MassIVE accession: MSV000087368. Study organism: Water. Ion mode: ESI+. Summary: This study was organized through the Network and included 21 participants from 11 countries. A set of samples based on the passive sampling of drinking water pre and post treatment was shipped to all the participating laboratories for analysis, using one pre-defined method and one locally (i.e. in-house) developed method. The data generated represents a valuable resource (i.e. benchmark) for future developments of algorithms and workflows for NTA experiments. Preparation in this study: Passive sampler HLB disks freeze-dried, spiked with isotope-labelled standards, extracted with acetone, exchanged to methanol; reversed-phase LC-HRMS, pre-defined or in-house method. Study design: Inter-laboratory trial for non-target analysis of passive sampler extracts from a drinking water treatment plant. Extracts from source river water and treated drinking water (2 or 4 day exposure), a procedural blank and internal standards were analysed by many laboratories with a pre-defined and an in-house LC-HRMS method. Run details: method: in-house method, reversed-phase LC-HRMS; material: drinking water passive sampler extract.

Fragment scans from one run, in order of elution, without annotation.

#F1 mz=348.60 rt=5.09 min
peak_list <- data.frame(productMz = c(112.0949, 112.1009, 113.1050, 113.1094, 171.0215, 171.0545, 185.0320, 187.0503, 197.0378, 199.0133, 254.8652, 254.8697, 258.0307, 272.0398, 272.0468, 273.0596, 273.0689, 303.0259, 327.0756, 331.0637, 331.0739, 347.0225),
  RelativeIntensity = c(61, 30, 100, 71, 35, 31, 27, 27, 38, 38, 26, 34, 29, 29, 31, 29, 33, 40, 27, 48, 37, 28))

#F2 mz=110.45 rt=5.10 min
peak_list <- data.frame(productMz = c(53.0368, 54.0321, 54.9462, 55.0534, 55.9340, 56.9422, 57.9349, 58.0654, 59.0710, 59.9298, 60.9842, 70.9403, 71.9298, 72.9371, 77.0373, 80.0481, 81.0422, 81.0447, 81.9357, 93.0433, 97.9655, 97.9683),
  RelativeIntensity = c(5, 4, 4, 4, 79, 97, 15, 75, 25, 7, 5, 5, 6, 100, 4, 5, 4, 4, 15, 4, 8, 8))

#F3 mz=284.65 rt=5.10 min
peak_list <- data.frame(productMz = c(56.0485, 60.0428, 74.0588, 86.0592, 88.0383, 102.0536, 114.0535, 132.0650, 133.0671, 160.0588),
  RelativeIntensity = c(4, 4, 8, 10, 6, 4, 15, 100, 3, 60))

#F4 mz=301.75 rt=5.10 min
peak_list <- data.frame(productMz = c(56.0474, 56.0495, 60.0428, 74.0564, 74.0612, 86.0579, 88.0370, 88.0409, 102.0522, 102.0565, 114.0535, 115.0558, 115.0588, 132.0650, 133.0688, 134.0666, 146.0785, 146.0819, 160.0588, 161.0603, 174.0716, 174.0753),
  RelativeIntensity = c(9, 9, 9, 9, 10, 20, 10, 5, 9, 7, 28, 10, 7, 100, 28, 5, 13, 11, 57, 24, 18, 17))

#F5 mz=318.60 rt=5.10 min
peak_list <- data.frame(productMz = c(152.0603, 164.8722, 169.0499, 169.0553, 180.8659, 182.0403, 185.9804, 199.0193, 213.0405, 214.0437, 214.0519, 215.0328, 231.0508, 243.0506, 257.0709, 271.0520, 272.0514, 273.0457, 299.0409, 315.0817, 316.0768, 317.0535),
  RelativeIntensity = c(11, 14, 9, 14, 9, 18, 7, 9, 71, 11, 12, 9, 9, 12, 17, 43, 11, 11, 11, 100, 17, 35))

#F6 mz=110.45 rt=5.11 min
peak_list <- data.frame(productMz = c(55.9339, 55.9381, 56.0484, 56.9411, 57.9338, 58.0642, 59.0677, 59.0720, 59.9286, 60.9863, 70.9402, 71.9286, 72.9358, 77.0360, 77.0384, 80.0468, 80.0505, 81.0446, 81.9368, 81.9407, 93.0431, 97.9668),
  RelativeIntensity = c(65, 8, 6, 66, 15, 73, 4, 23, 7, 5, 5, 4, 100, 4, 5, 6, 4, 4, 13, 4, 4, 7))

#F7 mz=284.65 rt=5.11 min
peak_list <- data.frame(productMz = c(56.0495, 60.0428, 74.0587, 86.0578, 88.0382, 102.0535, 114.0534, 132.0648, 160.0586),
  RelativeIntensity = c(4, 5, 7, 11, 6, 4, 16, 100, 62))

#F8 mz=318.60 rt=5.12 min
peak_list <- data.frame(productMz = c(98.9810, 112.0963, 138.0522, 164.8648, 164.8702, 165.8704, 169.0551, 182.0381, 185.9802, 213.0423, 214.0414, 215.0202, 216.0280, 231.0505, 243.0503, 254.8649, 257.0751, 271.0493, 299.0430, 315.0764, 316.0789, 317.0506),
  RelativeIntensity = c(6, 8, 8, 8, 17, 8, 16, 20, 6, 56, 10, 10, 8, 11, 8, 8, 13, 39, 10, 100, 17, 30))

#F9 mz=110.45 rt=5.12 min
peak_list <- data.frame(productMz = c(53.9372, 54.9440, 55.0533, 55.9339, 56.9411, 57.9327, 58.0642, 59.0720, 59.9286, 60.9863, 66.0334, 70.0632, 70.9402, 71.9262, 71.9286, 72.9358, 77.0384, 80.0480, 81.0434, 81.9356, 93.0431, 97.9668),
  RelativeIntensity = c(4, 5, 3, 82, 100, 17, 78, 22, 6, 6, 4, 4, 4, 4, 5, 98, 4, 5, 4, 12, 4, 8))

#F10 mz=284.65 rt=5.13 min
peak_list <- data.frame(productMz = c(56.0474, 60.0439, 74.0587, 86.0591, 88.0369, 102.0535, 114.0534, 132.0648, 133.0670, 160.0586),
  RelativeIntensity = c(3, 4, 7, 12, 7, 4, 15, 100, 3, 61))

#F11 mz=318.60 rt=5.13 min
peak_list <- data.frame(productMz = c(164.8648, 164.8702, 169.0515, 169.0551, 182.0401, 213.0402, 213.0464, 214.0496, 243.0524, 257.0661, 257.0706, 271.0378, 271.0424, 271.0493, 299.0430, 299.0503, 315.0664, 315.0789, 316.0789, 316.0864, 317.0556, 317.0631),
  RelativeIntensity = c(13, 18, 21, 24, 39, 75, 60, 16, 17, 13, 14, 21, 31, 34, 15, 18, 67, 100, 31, 15, 55, 20))

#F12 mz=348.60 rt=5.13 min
peak_list <- data.frame(productMz = c(73.0449, 112.0978, 112.1022, 113.1033, 113.1063, 127.0016, 171.0543, 187.0520, 199.0111, 199.0151, 213.0320, 213.0361, 215.0449, 242.9999, 245.0680, 272.0487, 303.0206, 303.0255, 329.0892, 329.0943, 331.0659, 331.0710),
  RelativeIntensity = c(33, 97, 50, 100, 94, 36, 30, 40, 35, 49, 45, 34, 31, 33, 30, 34, 33, 34, 35, 31, 32, 49))

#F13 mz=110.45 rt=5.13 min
peak_list <- data.frame(productMz = c(53.0378, 53.9383, 54.9462, 55.9340, 56.9423, 57.9339, 58.0643, 59.0721, 59.9287, 60.9842, 67.9339, 70.9391, 70.9415, 71.9275, 72.9359, 80.0507, 81.0422, 81.9370, 93.0433, 97.9683, 97.9725, 100.9321),
  RelativeIntensity = c(4, 4, 5, 71, 100, 15, 76, 29, 6, 4, 4, 5, 5, 6, 98, 7, 4, 15, 4, 11, 5, 4))

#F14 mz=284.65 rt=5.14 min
peak_list <- data.frame(productMz = c(56.0485, 60.0440, 74.0588, 86.0592, 88.0383, 102.0537, 114.0521, 114.0551, 132.0650, 133.0672, 160.0588),
  RelativeIntensity = c(4, 4, 8, 11, 7, 4, 13, 13, 100, 3, 60))

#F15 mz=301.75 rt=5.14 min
peak_list <- data.frame(productMz = c(56.0485, 60.0440, 74.0588, 86.0579, 87.0636, 88.0383, 102.0494, 102.0537, 114.0536, 115.0558, 115.0603, 128.0688, 132.0634, 133.0672, 134.0683, 146.0785, 146.0819, 160.0588, 161.0639, 162.0650, 174.0754, 294.1041),
  RelativeIntensity = c(12, 8, 14, 24, 5, 11, 7, 9, 24, 8, 4, 5, 100, 39, 5, 14, 17, 61, 26, 4, 25, 4))

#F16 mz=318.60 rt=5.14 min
peak_list <- data.frame(productMz = c(164.8741, 169.0536, 169.0590, 182.0365, 182.0403, 213.0406, 213.0446, 213.0528, 213.0569, 243.0594, 271.0474, 271.0521, 271.0590, 299.0435, 315.0594, 315.0669, 315.0743, 315.0918, 316.0794, 316.0844, 317.0511, 317.0586),
  RelativeIntensity = c(15, 22, 17, 17, 25, 55, 79, 23, 14, 15, 42, 68, 24, 20, 20, 31, 100, 17, 15, 17, 50, 35))

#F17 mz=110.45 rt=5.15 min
peak_list <- data.frame(productMz = c(54.0322, 54.9462, 55.9340, 56.0495, 56.9412, 57.9339, 58.0643, 59.0710, 59.9287, 60.9842, 60.9864, 70.9391, 70.9415, 71.9275, 72.9359, 80.0469, 80.0494, 81.0435, 81.9357, 93.0433, 97.9683, 100.9321),
  RelativeIntensity = c(5, 4, 80, 4, 96, 21, 75, 21, 6, 4, 5, 4, 5, 6, 100, 6, 5, 4, 13, 4, 9, 5))

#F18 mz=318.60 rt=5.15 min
peak_list <- data.frame(productMz = c(164.8705, 169.0536, 172.8569, 182.0422, 213.0406, 213.0446, 213.0488, 214.0458, 243.0528, 257.0687, 257.0732, 271.0474, 271.0590, 299.0410, 299.0459, 315.0768, 315.0843, 315.0918, 316.0719, 316.0819, 317.0536, 317.0661),
  RelativeIntensity = c(16, 17, 13, 15, 69, 52, 45, 13, 22, 14, 14, 45, 16, 18, 13, 100, 78, 29, 18, 17, 57, 23))

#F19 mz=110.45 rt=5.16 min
peak_list <- data.frame(productMz = c(53.9383, 54.9441, 54.9472, 55.9329, 56.9412, 57.9328, 58.0643, 59.0710, 59.9276, 60.9864, 70.0644, 70.9391, 71.9275, 71.9310, 72.9359, 80.0481, 81.0435, 81.9344, 93.0446, 97.9683, 100.9292, 100.9321),
  RelativeIntensity = c(4, 4, 4, 68, 100, 14, 67, 19, 4, 4, 4, 4, 5, 3, 75, 5, 3, 13, 3, 7, 4, 4))

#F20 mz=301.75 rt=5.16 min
peak_list <- data.frame(productMz = c(56.0495, 60.0439, 74.0588, 86.0578, 87.0610, 88.0370, 102.0536, 114.0535, 115.0573, 128.0655, 128.0687, 128.0719, 132.0633, 133.0671, 133.0703, 134.0714, 146.0802, 160.0570, 161.0620, 174.0716, 174.0753, 174.0827),
  RelativeIntensity = c(8, 11, 10, 21, 4, 10, 8, 25, 7, 4, 7, 5, 100, 22, 23, 4, 10, 54, 17, 24, 21, 4))

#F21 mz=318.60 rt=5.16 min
peak_list <- data.frame(productMz = c(98.9825, 164.8704, 169.0498, 169.0589, 171.0196, 173.9827, 182.0402, 213.0445, 214.0498, 215.0245, 227.0627, 243.0549, 254.8674, 257.0641, 257.0753, 271.0519, 272.0513, 289.0602, 299.0409, 315.0767, 316.0793, 317.0534),
  RelativeIntensity = c(10, 12, 12, 14, 6, 6, 13, 60, 11, 8, 8, 13, 11, 10, 11, 36, 8, 8, 11, 100, 14, 47))

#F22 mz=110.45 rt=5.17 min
peak_list <- data.frame(productMz = c(53.9372, 54.9451, 55.9340, 56.0474, 56.9412, 57.9339, 58.0643, 59.0678, 59.0721, 59.9287, 60.9853, 66.0312, 70.9402, 71.9286, 72.9359, 77.0373, 80.0468, 80.0493, 81.9357, 93.0432, 97.9669, 100.9306),
  RelativeIntensity = c(4, 4, 77, 4, 89, 18, 82, 6, 25, 7, 5, 4, 6, 5, 100, 4, 6, 5, 14, 4, 12, 4))

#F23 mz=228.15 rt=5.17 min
peak_list <- data.frame(productMz = c(55.0523, 56.0485, 72.9347, 72.9371, 77.0360, 79.0539, 86.0578, 91.0538, 93.0676, 93.0703, 102.0536, 107.0459, 107.0488, 113.9621, 114.0550, 120.0527, 121.0623, 132.0649, 137.9633, 160.0623, 165.0489, 207.0283),
  RelativeIntensity = c(47, 95, 61, 70, 62, 58, 40, 53, 68, 76, 71, 64, 50, 74, 40, 52, 39, 100, 54, 40, 48, 41))

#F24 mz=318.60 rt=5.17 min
peak_list <- data.frame(productMz = c(164.8686, 169.0535, 169.0571, 182.0383, 182.0440, 182.0478, 213.0425, 213.0507, 243.0549, 257.0708, 257.0753, 257.0821, 271.0427, 271.0473, 271.0565, 299.0433, 315.0792, 316.0692, 316.0817, 316.0867, 317.0534, 317.0584),
  RelativeIntensity = c(11, 11, 8, 11, 13, 15, 54, 24, 9, 13, 8, 8, 20, 45, 14, 9, 100, 8, 14, 10, 29, 25))

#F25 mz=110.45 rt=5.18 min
peak_list <- data.frame(productMz = c(53.0358, 53.0388, 53.9372, 54.9461, 55.0555, 55.9340, 56.9412, 57.9339, 58.0643, 58.9405, 59.0732, 59.9287, 60.9842, 70.0644, 70.9402, 71.9275, 72.9359, 80.0481, 80.0506, 81.9369, 93.0419, 97.9683),
  RelativeIntensity = c(3, 4, 4, 4, 3, 74, 96, 17, 89, 3, 23, 7, 4, 4, 3, 4, 100, 7, 5, 16, 5, 12))

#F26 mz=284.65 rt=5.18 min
peak_list <- data.frame(productMz = c(56.0474, 56.0495, 60.0439, 74.0588, 86.0591, 88.0383, 102.0522, 114.0535, 132.0649, 133.0671, 160.0605),
  RelativeIntensity = c(3, 3, 4, 8, 11, 8, 4, 15, 100, 3, 59))

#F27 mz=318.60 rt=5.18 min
peak_list <- data.frame(productMz = c(72.0776, 154.0106, 164.8686, 169.0517, 182.0402, 183.0664, 186.8736, 213.0425, 214.0518, 227.0542, 231.0529, 243.0571, 254.8652, 257.0641, 257.0731, 271.0473, 289.0578, 299.0481, 315.0816, 316.0692, 316.0842, 317.0534),
  RelativeIntensity = c(7, 9, 11, 15, 19, 9, 7, 73, 9, 7, 14, 13, 9, 11, 13, 44, 12, 13, 100, 11, 11, 40))

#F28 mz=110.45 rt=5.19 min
peak_list <- data.frame(productMz = c(53.0378, 53.9383, 55.0534, 55.9340, 56.9412, 57.9339, 58.0643, 59.0721, 59.9297, 60.9853, 60.9875, 70.9402, 70.9426, 71.9275, 72.9371, 77.0373, 80.0468, 81.9357, 93.0419, 93.0446, 97.9669, 100.9292),
  RelativeIntensity = c(4, 5, 5, 85, 99, 16, 97, 28, 7, 6, 4, 5, 5, 9, 100, 6, 8, 13, 6, 7, 10, 5))

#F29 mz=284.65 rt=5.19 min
peak_list <- data.frame(productMz = c(56.0485, 60.0439, 74.0600, 86.0591, 88.0383, 102.0536, 114.0535, 132.0649, 160.0587),
  RelativeIntensity = c(3, 3, 6, 9, 5, 4, 16, 100, 53))

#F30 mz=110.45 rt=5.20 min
peak_list <- data.frame(productMz = c(53.0368, 54.9462, 55.0534, 55.9330, 56.9412, 57.9339, 58.0643, 59.0721, 59.9287, 71.9275, 72.9359, 77.0361, 80.0481, 81.9357, 93.0419, 93.0446, 97.9669),
  RelativeIntensity = c(4, 4, 3, 57, 100, 13, 62, 18, 4, 4, 51, 3, 3, 10, 4, 3, 7))

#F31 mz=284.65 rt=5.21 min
peak_list <- data.frame(productMz = c(56.0485, 60.0440, 74.0588, 86.0592, 88.0383, 102.0523, 114.0536, 132.0650, 133.0656, 160.0589),
  RelativeIntensity = c(4, 5, 7, 12, 6, 5, 16, 100, 3, 59))

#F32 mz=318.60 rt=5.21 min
peak_list <- data.frame(productMz = c(91.0499, 95.0843, 98.9826, 123.0539, 164.8687, 165.8761, 166.8757, 168.0002, 169.0536, 182.0385, 213.0467, 214.0540, 215.0205, 228.0942, 231.0509, 257.0755, 271.0521, 272.0492, 299.0410, 315.0769, 316.0844, 317.0536),
  RelativeIntensity = c(13, 13, 8, 10, 22, 8, 8, 8, 23, 20, 49, 13, 10, 8, 15, 10, 54, 13, 13, 100, 16, 34))

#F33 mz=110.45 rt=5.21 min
peak_list <- data.frame(productMz = c(53.9373, 54.0332, 54.9451, 55.0524, 55.9340, 56.9412, 57.9339, 57.9392, 58.0643, 59.0721, 59.9287, 60.9854, 70.9403, 70.9427, 71.9287, 72.9359, 80.0469, 80.0494, 81.9357, 93.0433, 97.9669, 100.9293),
  RelativeIntensity = c(5, 3, 4, 3, 70, 94, 15, 4, 81, 24, 6, 4, 4, 3, 5, 100, 4, 4, 13, 6, 8, 3))

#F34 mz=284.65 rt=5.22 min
peak_list <- data.frame(productMz = c(56.0485, 60.0429, 74.0588, 86.0592, 88.0383, 102.0537, 114.0536, 132.0650, 133.0656, 133.0688, 160.0589),
  RelativeIntensity = c(4, 4, 7, 11, 6, 4, 15, 100, 4, 3, 56))

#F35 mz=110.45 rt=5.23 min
peak_list <- data.frame(productMz = c(53.0378, 53.9382, 54.9461, 55.9339, 56.9412, 57.9338, 58.0643, 59.0721, 59.9286, 60.9853, 70.9402, 71.9262, 71.9286, 71.9310, 72.9358, 77.0397, 80.0468, 80.0493, 81.0447, 81.9356, 93.0432, 97.9668),
  RelativeIntensity = c(3, 4, 4, 80, 100, 16, 88, 28, 6, 5, 5, 4, 6, 4, 100, 3, 5, 4, 4, 14, 5, 7))

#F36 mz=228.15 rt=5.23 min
peak_list <- data.frame(productMz = c(55.0544, 56.0484, 56.0505, 58.0643, 72.9358, 77.0372, 77.0397, 79.0526, 86.0591, 91.0525, 93.0689, 96.9371, 102.0536, 107.0458, 111.0435, 113.9605, 114.0565, 132.0617, 132.0665, 137.9648, 155.0682, 160.0587),
  RelativeIntensity = c(26, 100, 40, 23, 37, 38, 19, 27, 24, 27, 47, 23, 47, 27, 28, 33, 19, 25, 44, 22, 29, 22))

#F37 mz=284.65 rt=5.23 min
peak_list <- data.frame(productMz = c(56.0484, 60.0428, 74.0588, 86.0591, 88.0382, 102.0536, 114.0535, 132.0649, 133.0638, 133.0687, 160.0587),
  RelativeIntensity = c(4, 4, 10, 12, 6, 4, 18, 100, 3, 3, 65))

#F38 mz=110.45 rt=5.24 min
peak_list <- data.frame(productMz = c(53.9382, 54.9461, 55.9339, 56.9412, 57.9338, 58.0653, 59.0721, 59.9286, 60.9853, 60.9875, 67.9339, 70.0644, 70.9402, 70.9426, 71.9286, 72.9370, 77.0372, 80.0468, 81.9369, 93.0432, 97.9668, 97.9696),
  RelativeIntensity = c(4, 3, 71, 89, 14, 75, 22, 6, 5, 4, 3, 4, 4, 4, 4, 100, 3, 4, 11, 4, 7, 5))

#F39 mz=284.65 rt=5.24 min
peak_list <- data.frame(productMz = c(56.0474, 56.0495, 60.0439, 74.0588, 86.0591, 88.0369, 88.0396, 102.0536, 114.0535, 132.0649, 133.0671, 160.0587),
  RelativeIntensity = c(3, 3, 4, 8, 11, 6, 6, 4, 16, 100, 3, 64))

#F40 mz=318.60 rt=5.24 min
peak_list <- data.frame(productMz = c(152.0620, 164.8685, 164.8775, 168.0455, 169.0498, 170.0570, 171.0195, 182.0402, 191.0846, 199.0132, 213.0444, 214.0456, 243.0548, 254.8584, 256.8659, 257.0797, 271.0495, 272.0605, 299.0456, 315.0740, 316.0791, 317.0533),
  RelativeIntensity = c(10, 10, 14, 8, 18, 8, 8, 23, 8, 10, 97, 10, 15, 10, 8, 13, 40, 13, 13, 100, 19, 47))

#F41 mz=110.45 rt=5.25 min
peak_list <- data.frame(productMz = c(53.0378, 53.9372, 54.9461, 55.9339, 56.9411, 57.9338, 57.9381, 58.0643, 59.0721, 59.9297, 60.9842, 70.9414, 71.9286, 72.9370, 80.0481, 80.0506, 81.9369, 93.0418, 93.0459, 97.9654, 97.9682, 100.9292),
  RelativeIntensity = c(4, 4, 5, 70, 100, 17, 6, 69, 28, 5, 6, 4, 7, 88, 7, 4, 13, 5, 4, 8, 10, 4))

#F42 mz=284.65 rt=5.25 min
peak_list <- data.frame(productMz = c(56.0495, 60.0439, 74.0588, 86.0578, 88.0382, 102.0522, 114.0535, 132.0649, 160.0587),
  RelativeIntensity = c(3, 4, 6, 10, 7, 3, 13, 100, 52))

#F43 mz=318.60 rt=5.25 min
peak_list <- data.frame(productMz = c(98.9810, 125.0725, 132.0633, 164.8667, 164.8775, 169.0516, 170.9993, 182.0401, 213.0403, 227.0562, 243.0548, 254.8651, 257.0640, 257.0752, 271.0518, 272.0535, 289.0552, 299.0480, 315.0765, 315.0940, 316.0791, 317.0508),
  RelativeIntensity = c(10, 10, 10, 15, 13, 23, 8, 21, 58, 10, 14, 14, 13, 15, 37, 14, 10, 13, 100, 46, 19, 47))

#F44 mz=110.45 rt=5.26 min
peak_list <- data.frame(productMz = c(51.0217, 53.9382, 54.9461, 55.9339, 56.9411, 57.9338, 58.0653, 58.9426, 59.0710, 59.9286, 60.9842, 60.9864, 70.0644, 71.9274, 72.9358, 77.0360, 80.0455, 80.0481, 81.9356, 93.0432, 93.0472, 97.9668),
  RelativeIntensity = c(3, 4, 5, 74, 100, 14, 64, 3, 23, 7, 4, 5, 4, 6, 81, 3, 4, 6, 18, 6, 3, 11))

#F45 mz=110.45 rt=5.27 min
peak_list <- data.frame(productMz = c(53.0378, 53.9372, 53.9403, 54.9461, 55.9339, 56.9412, 57.9338, 58.0643, 58.9416, 59.0721, 59.9276, 59.9297, 60.9853, 70.9390, 70.9414, 71.9286, 72.9358, 80.0481, 81.9356, 93.0432, 97.9682, 100.9306),
  RelativeIntensity = c(3, 5, 4, 5, 85, 100, 15, 86, 3, 22, 4, 4, 5, 4, 5, 5, 93, 5, 16, 5, 12, 3))

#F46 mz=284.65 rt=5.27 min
peak_list <- data.frame(productMz = c(56.0495, 60.0439, 74.0588, 86.0591, 88.0382, 102.0536, 114.0550, 132.0649, 133.0671, 160.0587),
  RelativeIntensity = c(3, 4, 8, 13, 8, 5, 14, 100, 3, 54))

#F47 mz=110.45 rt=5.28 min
peak_list <- data.frame(productMz = c(53.0378, 53.9393, 54.9472, 55.9339, 56.9412, 57.9338, 58.0643, 59.0721, 59.9286, 60.9853, 65.0379, 70.0656, 70.9402, 71.9298, 72.9358, 77.0385, 80.0481, 80.0506, 81.9369, 93.0446, 97.9655, 97.9682),
  RelativeIntensity = c(4, 4, 5, 80, 100, 15, 90, 25, 5, 5, 5, 4, 6, 7, 94, 4, 6, 5, 15, 6, 8, 8))

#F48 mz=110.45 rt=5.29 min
peak_list <- data.frame(productMz = c(53.0377, 54.9450, 54.9481, 55.9338, 56.9411, 57.9348, 58.0642, 59.0720, 59.0763, 59.9285, 60.9852, 70.0643, 70.9401, 71.9285, 72.9369, 80.0467, 80.0492, 81.9355, 93.0444, 97.9667, 97.9695, 100.9318),
  RelativeIntensity = c(4, 4, 4, 87, 89, 16, 83, 22, 5, 7, 5, 4, 6, 5, 100, 6, 4, 12, 5, 9, 8, 4))

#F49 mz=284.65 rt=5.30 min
peak_list <- data.frame(productMz = c(56.0484, 60.0438, 74.0586, 86.0590, 88.0368, 102.0534, 114.0548, 132.0647, 133.0652, 160.0584, 161.0635),
  RelativeIntensity = c(4, 4, 8, 12, 7, 4, 17, 100, 4, 59, 3))

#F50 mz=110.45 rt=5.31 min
peak_list <- data.frame(productMz = c(53.9371, 54.9450, 55.9338, 56.0484, 56.0505, 56.9411, 57.9327, 57.9348, 58.0642, 59.0720, 59.9296, 60.9852, 70.9401, 71.9285, 72.9357, 80.0479, 81.9355, 81.9380, 93.0417, 93.0457, 97.9681, 97.9708),
  RelativeIntensity = c(4, 3, 88, 4, 3, 100, 16, 16, 88, 22, 6, 7, 6, 6, 92, 6, 14, 12, 4, 4, 10, 6))

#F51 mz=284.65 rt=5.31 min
peak_list <- data.frame(productMz = c(56.0484, 60.0438, 74.0586, 86.0590, 88.0381, 102.0534, 114.0533, 132.0647, 133.0668, 160.0602),
  RelativeIntensity = c(4, 4, 6, 10, 7, 3, 15, 100, 4, 54))

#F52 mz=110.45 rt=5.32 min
peak_list <- data.frame(productMz = c(53.9392, 55.9339, 56.9411, 57.9338, 58.0653, 59.0731, 59.9286, 59.9307, 60.9841, 70.0620, 70.9413, 71.9285, 72.9358, 77.0384, 80.0480, 81.9355, 81.9381, 93.0431, 93.0472, 97.9667, 97.9709, 100.9319),
  RelativeIntensity = c(4, 75, 77, 13, 73, 20, 5, 4, 4, 4, 5, 4, 100, 4, 7, 11, 8, 6, 4, 10, 4, 3))

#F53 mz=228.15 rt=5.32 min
peak_list <- data.frame(productMz = c(55.0544, 56.0473, 58.0642, 72.9346, 72.9370, 74.0587, 77.0372, 79.0525, 91.0510, 91.0551, 93.0648, 93.0688, 96.9356, 102.0521, 111.0419, 113.9604, 113.9649, 132.0599, 132.0647, 137.9614, 160.0585, 165.0541),
  RelativeIntensity = c(37, 100, 48, 69, 51, 35, 63, 39, 33, 34, 38, 65, 32, 54, 31, 41, 38, 50, 54, 40, 34, 32))

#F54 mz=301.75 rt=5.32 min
peak_list <- data.frame(productMz = c(56.0473, 56.0494, 60.0427, 74.0587, 86.0564, 86.0590, 87.0621, 88.0381, 102.0535, 114.0533, 115.0526, 128.0669, 128.0701, 132.0631, 133.0669, 134.0680, 146.0799, 160.0585, 161.0636, 162.0629, 174.0713, 174.0750),
  RelativeIntensity = c(8, 9, 8, 13, 18, 24, 5, 16, 12, 29, 7, 5, 7, 100, 21, 5, 20, 64, 18, 6, 18, 27))

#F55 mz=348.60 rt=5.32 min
peak_list <- data.frame(productMz = c(73.0461, 112.0962, 113.1048, 164.8738, 170.0459, 171.0157, 173.9806, 198.0082, 199.0130, 199.0190, 212.0188, 213.0237, 213.0278, 213.0340, 258.0280, 272.0417, 272.0486, 316.0363, 329.0865, 329.0941, 329.0992, 342.0136),
  RelativeIntensity = c(28, 88, 100, 30, 34, 27, 26, 36, 39, 27, 36, 41, 34, 41, 26, 37, 30, 26, 26, 32, 35, 27))

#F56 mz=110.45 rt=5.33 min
peak_list <- data.frame(productMz = c(53.0377, 53.9382, 54.9450, 55.9339, 56.9422, 57.9327, 57.9348, 57.9370, 58.0642, 59.0677, 59.0720, 59.9286, 60.9852, 71.9285, 72.9358, 77.0372, 80.0467, 80.0492, 81.9355, 93.0417, 93.0458, 97.9681),
  RelativeIntensity = c(4, 4, 4, 97, 100, 15, 15, 9, 99, 5, 27, 6, 6, 6, 85, 4, 4, 5, 16, 5, 4, 10))

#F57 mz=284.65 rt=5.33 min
peak_list <- data.frame(productMz = c(56.0484, 60.0427, 74.0587, 86.0577, 88.0368, 88.0395, 102.0535, 114.0533, 132.0647, 133.0669, 160.0585),
  RelativeIntensity = c(3, 3, 6, 11, 5, 5, 4, 16, 100, 3, 56))

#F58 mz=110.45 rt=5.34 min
peak_list <- data.frame(productMz = c(51.0217, 53.0388, 53.9372, 54.9471, 55.9339, 56.9411, 57.9338, 58.0642, 59.0720, 59.9286, 60.9853, 70.0632, 70.9402, 70.9425, 71.9286, 72.9370, 80.0480, 80.0505, 81.9368, 93.0431, 97.9668),
  RelativeIntensity = c(4, 3, 4, 4, 82, 100, 14, 78, 27, 6, 5, 5, 5, 4, 9, 94, 5, 4, 12, 4, 9))

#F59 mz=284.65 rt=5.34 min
peak_list <- data.frame(productMz = c(56.0495, 60.0428, 74.0587, 86.0591, 88.0395, 102.0549, 114.0534, 132.0648, 133.0654, 160.0604),
  RelativeIntensity = c(3, 3, 7, 10, 5, 4, 16, 100, 3, 55))

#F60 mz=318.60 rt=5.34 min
peak_list <- data.frame(productMz = c(152.0653, 164.8720, 164.8756, 169.0515, 169.0533, 173.9825, 182.0401, 213.0402, 213.0443, 213.0546, 231.0506, 254.8627, 271.0470, 271.0563, 315.0714, 315.0764, 315.0938, 316.0789, 316.0864, 317.0431, 317.0556, 317.0606),
  RelativeIntensity = c(13, 15, 13, 13, 13, 13, 27, 65, 78, 25, 16, 13, 39, 22, 51, 100, 20, 15, 16, 16, 29, 28))

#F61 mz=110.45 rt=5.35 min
peak_list <- data.frame(productMz = c(53.0367, 54.9451, 54.9482, 55.9339, 56.0495, 56.9422, 57.9338, 58.0642, 59.0720, 59.9297, 60.9863, 70.0632, 71.9286, 72.9358, 80.0480, 81.9368, 93.0418, 93.0459, 97.9682),
  RelativeIntensity = c(3, 6, 3, 75, 3, 100, 14, 69, 21, 5, 5, 3, 6, 60, 6, 15, 4, 4, 8))

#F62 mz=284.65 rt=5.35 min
peak_list <- data.frame(productMz = c(56.0495, 60.0428, 74.0587, 86.0591, 88.0382, 102.0535, 114.0534, 132.0648, 133.0686, 160.0604, 161.0601),
  RelativeIntensity = c(4, 4, 7, 12, 7, 4, 16, 100, 3, 64, 4))

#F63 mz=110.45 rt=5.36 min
peak_list <- data.frame(productMz = c(55.9339, 56.9411, 57.9338, 58.0642, 59.0720, 59.9286, 59.9308, 60.9841, 60.9874, 65.0378, 70.0631, 70.9413, 71.9274, 71.9297, 72.9358, 80.0467, 81.9368, 93.0431, 97.9681),
  RelativeIntensity = c(58, 71, 13, 76, 23, 7, 5, 3, 4, 3, 4, 4, 3, 3, 100, 5, 12, 5, 5))
